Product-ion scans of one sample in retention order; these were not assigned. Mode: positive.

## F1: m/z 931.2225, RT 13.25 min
peak_mz Height
931.2217 100.0
820.3399 3.4
738.3000 3.5
619.6380 3.2
499.7471 2.9
421.0106 3.2
341.9851 3.3
201.8380 4.1
101.1074 2.8
93.0784 2.9

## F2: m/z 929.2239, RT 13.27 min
peak_mz Height
929.2190 100.0
782.7496 10.0
556.8326 6.3
480.0198 6.1
434.0149 6.1
399.9792 9.2
333.0068 6.2
273.1218 6.1
188.7865 6.7
64.0689 6.1

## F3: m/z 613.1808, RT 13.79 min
peak_mz Height
358.0672 100.0
357.0667 94.9
356.0695 75.6
355.0687 40.4
301.0584 41.7
300.0615 42.2
240.0953 42.2
239.0944 59.4
167.0549 36.3
91.0569 52.0

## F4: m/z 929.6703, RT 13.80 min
peak_mz Height
929.6651 100.0
718.8798 5.8
636.2264 5.2
543.9612 5.4
289.1041 5.5
226.0284 6.5
190.1711 6.6
104.1405 5.3
70.0366 7.7
67.9820 5.2

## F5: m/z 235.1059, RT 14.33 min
peak_mz Height
235.1057 100.0
229.9281 2.4
224.9258 1.6
151.0387 49.3
131.9738 4.3
113.9633 2.1
111.0533 18.2

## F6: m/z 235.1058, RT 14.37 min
peak_mz Height
235.1055 100.0
229.9259 2.0
224.9262 1.5
151.0386 46.9
131.9738 3.4
113.9633 2.0
111.0532 15.3

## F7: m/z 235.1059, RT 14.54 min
peak_mz Height
235.1056 100.0
229.9268 2.1
151.0386 45.8
131.9741 3.2
113.9635 1.7
111.0532 16.9

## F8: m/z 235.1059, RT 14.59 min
peak_mz Height
235.1053 100.0
229.9269 2.0
151.0384 44.7
131.9739 2.4
111.0531 14.6

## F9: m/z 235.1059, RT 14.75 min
peak_mz Height
235.1054 100.0
229.9271 2.2
151.0385 44.8
131.9737 2.1
111.0531 16.5

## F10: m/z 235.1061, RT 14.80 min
peak_mz Height
235.1053 100.0
229.9275 1.7
151.0384 49.0
131.9736 2.2
111.0531 17.5

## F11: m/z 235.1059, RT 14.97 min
peak_mz Height
235.1054 100.0
229.9263 2.2
151.0385 44.3
131.9743 1.6
111.0531 15.1

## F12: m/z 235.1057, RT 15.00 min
peak_mz Height
235.1054 100.0
151.0385 44.8
111.0531 15.4

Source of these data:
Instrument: LTQ Orbitrap Elite
Method: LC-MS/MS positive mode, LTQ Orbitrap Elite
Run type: blank
Data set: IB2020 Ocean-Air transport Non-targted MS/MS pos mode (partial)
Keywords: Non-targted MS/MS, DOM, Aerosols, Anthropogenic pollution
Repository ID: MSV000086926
